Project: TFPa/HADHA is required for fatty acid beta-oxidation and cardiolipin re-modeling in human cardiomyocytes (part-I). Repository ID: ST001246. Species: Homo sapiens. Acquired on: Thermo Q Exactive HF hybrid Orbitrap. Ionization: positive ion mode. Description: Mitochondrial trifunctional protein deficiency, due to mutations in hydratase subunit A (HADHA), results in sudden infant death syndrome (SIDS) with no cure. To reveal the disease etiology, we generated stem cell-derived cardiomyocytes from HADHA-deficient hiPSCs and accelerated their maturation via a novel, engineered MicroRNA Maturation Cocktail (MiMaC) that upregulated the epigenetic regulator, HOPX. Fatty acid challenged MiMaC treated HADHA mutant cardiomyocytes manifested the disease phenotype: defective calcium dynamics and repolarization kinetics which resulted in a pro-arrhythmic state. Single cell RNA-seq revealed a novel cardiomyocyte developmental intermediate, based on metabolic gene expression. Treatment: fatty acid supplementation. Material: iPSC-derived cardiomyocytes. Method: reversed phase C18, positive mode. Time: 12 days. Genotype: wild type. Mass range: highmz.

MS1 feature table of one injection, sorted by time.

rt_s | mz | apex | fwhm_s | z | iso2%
287 | 1745.1650 | 1.1e5 | 1 | - | -
287 | 1793.5876 | 1.1e5 | 2 | 1 | -
287 | 1688.1190 | 1.1e5 | 2 | 1 | -
287 | 1559.1295 | 1.1e5 | 2 | 1 | -
287 | 1702.1085 | 1.0e5 | 3 | - | -
287 | 1461.1408 | 1.0e5 | 3 | - | -
287 | 1680.1422 | 9.5e4 | 2 | - | -
287 | 1654.1181 | 9.0e4 | 1 | - | -
287 | 1557.1072 | 7.1e4 | 2 | - | -
287 | 1638.1183 | 6.9e4 | 1 | - | -
287 | 1662.1011 | 6.8e4 | 2 | - | -
287 | 1686.1010 | 5.0e4 | 3 | - | -
287 | 1497.0839 | 4.7e4 | 2 | - | -
287 | 1576.0513 | 4.7e4 | 2 | - | -
288 | 1774.4060 | 3.4e5 | 2 | 1 | -
288 | 1767.1473 | 2.2e5 | 2 | - | -
288 | 1772.1022 | 1.7e5 | 2 | 1 | -
288 | 1774.4916 | 1.2e5 | 1 | - | -
288 | 1457.0564 | 1.2e5 | 2 | - | -
288 | 1597.1118 | 1.0e5 | 2 | - | -
288 | 1659.0745 | 1.0e5 | 2 | 1 | -
288 | 1350.3117 | 8.1e4 | 2 | - | -
288 | 1455.0587 | 7.0e4 | 3 | - | -
288 | 1640.1578 | 3.7e5 | 2 | - | -
288 | 1623.1212 | 3.7e5 | 3 | - | -
288 | 1768.1535 | 3.1e5 | 3 | - | -
289 | 1653.0979 | 1.9e5 | 2 | - | -
289 | 1513.1541 | 1.3e5 | 1 | - | -
289 | 1612.0807 | 7.7e4 | 2 | - | -
290 | 1801.1255 | 3.5e5 | 3 | - | -
290 | 1572.1327 | 2.9e5 | 2 | 1 | -
290 | 1511.1398 | 2.8e5 | 4 | - | -
290 | 1520.1235 | 2.6e5 | 4 | - | -
290 | 1535.1089 | 1.8e5 | 2 | - | -
291 | 1609.0612 | 2.7e5 | 4 | 1 | -
291 | 1454.0540 | 3.4e5 | 3 | 1 | 43
291 | 1965.8876 | 3.0e5 | 4 | 2 | -
291 | 1494.0646 | 3.0e5 | 3 | 1 | -
291 | 1485.1398 | 2.9e5 | 4 | 1 | -
292 | 1949.8697 | 3.3e5 | 2 | - | -
292 | 1561.6080 | 3.1e5 | 3 | 1 | -
292 | 1954.8932 | 2.1e5 | 4 | - | -
293 | 1699.0976 | 3.6e5 | 2 | - | -
293 | 1954.3893 | 2.0e5 | 4 | - | -
293 | 1579.0901 | 3.8e5 | 3 | 1 | -
293 | 1643.0883 | 3.0e5 | 3 | 1 | -
293 | 1628.0974 | 2.6e5 | 4 | - | -
294 | 1929.8822 | 3.9e5 | 7 | - | -
294 | 1652.1035 | 3.2e5 | 2 | - | -
294 | 1642.1747 | 3.2e5 | 2 | 1 | -
294 | 1949.3877 | 2.9e5 | 5 | - | -
294 | 1975.3912 | 2.3e5 | 5 | - | -
294 | 1579.6083 | 2.2e5 | 2 | 2 | -
294 | 1970.3875 | 2.0e5 | 2 | - | -
295 | 1987.3909 | 1.6e5 | 3 | - | -
295 | 1962.8841 | 3.3e5 | 6 | - | -
296 | 1921.4163 | 4.1e5 | 3 | 1 | 101
296 | 1941.8870 | 3.8e5 | 8 | 2 | -
296 | 1529.6054 | 3.2e5 | 4 | - | -
296 | 1913.8715 | 2.7e5 | 5 | 2 | -
296 | 1933.4136 | 2.5e5 | 3 | - | -
296 | 1462.1395 | 1.6e5 | 5 | - | -
296 | 1473.0739 | 4.1e5 | 7 | - | -
296 | 1459.0640 | 4.0e5 | 3 | - | -
296 | 1946.3847 | 3.8e5 | 5 | 1 | -
296 | 1959.8878 | 2.3e5 | 8 | - | -
296 | 1925.8770 | 1.7e5 | 4 | - | -
297 | 1944.8931 | 4.1e5 | 3 | 1 | 82
297 | 1926.8827 | 3.6e5 | 3 | - | -
297 | 1974.8850 | 2.2e5 | 8 | 1 | -
297 | 1567.6075 | 3.2e5 | 3 | - | -
297 | 1934.4018 | 1.4e5 | 5 | 2 | -
298 | 1542.5916 | 3.8e5 | 4 | - | -
298 | 1921.8879 | 3.7e5 | 4 | - | -
298 | 1555.6107 | 3.5e5 | 5 | 1 | 57
298 | 1627.0948 | 3.3e5 | 9 | - | -
298 | 1948.8806 | 3.3e5 | 5 | - | -
298 | 1940.3853 | 3.1e5 | 7 | - | -
298 | 1951.3799 | 3.0e5 | 9 | - | -
298 | 1933.8861 | 2.8e5 | 5 | 1 | -
298 | 1961.3835 | 2.6e5 | 6 | - | -
298 | 1936.8899 | 2.4e5 | 5 | - | -
298 | 1964.3744 | 2.2e5 | 3 | - | -
298 | 1957.8800 | 2.1e5 | 2 | - | -
298 | 1937.3745 | 2.0e5 | 8 | 1 | -
298 | 1924.3851 | 1.9e5 | 4 | 2 | -
298 | 1953.3787 | 1.8e5 | 5 | - | -
298 | 1972.8738 | 1.8e5 | 3 | - | -
298 | 1927.3821 | 1.8e5 | 4 | - | -
298 | 1565.6236 | 3.5e5 | 6 | - | -
299 | 1982.3880 | 1.1e5 | 3 | - | -
299 | 1472.0646 | 3.4e5 | 4 | - | -
299 | 1553.0494 | 3.1e5 | 2 | - | -
299 | 1577.6389 | 2.4e5 | 2 | - | -
299 | 1927.8774 | 2.2e5 | 6 | - | -
299 | 1968.8939 | 1.3e5 | 3 | - | -
299 | 1985.8837 | 1.1e5 | 2 | - | -
299 | 1489.0444 | 1.0e5 | 4 | - | -
299 | 1619.6025 | 9.9e4 | 5 | - | -
299 | 1644.1034 | 9.5e4 | 2 | - | -
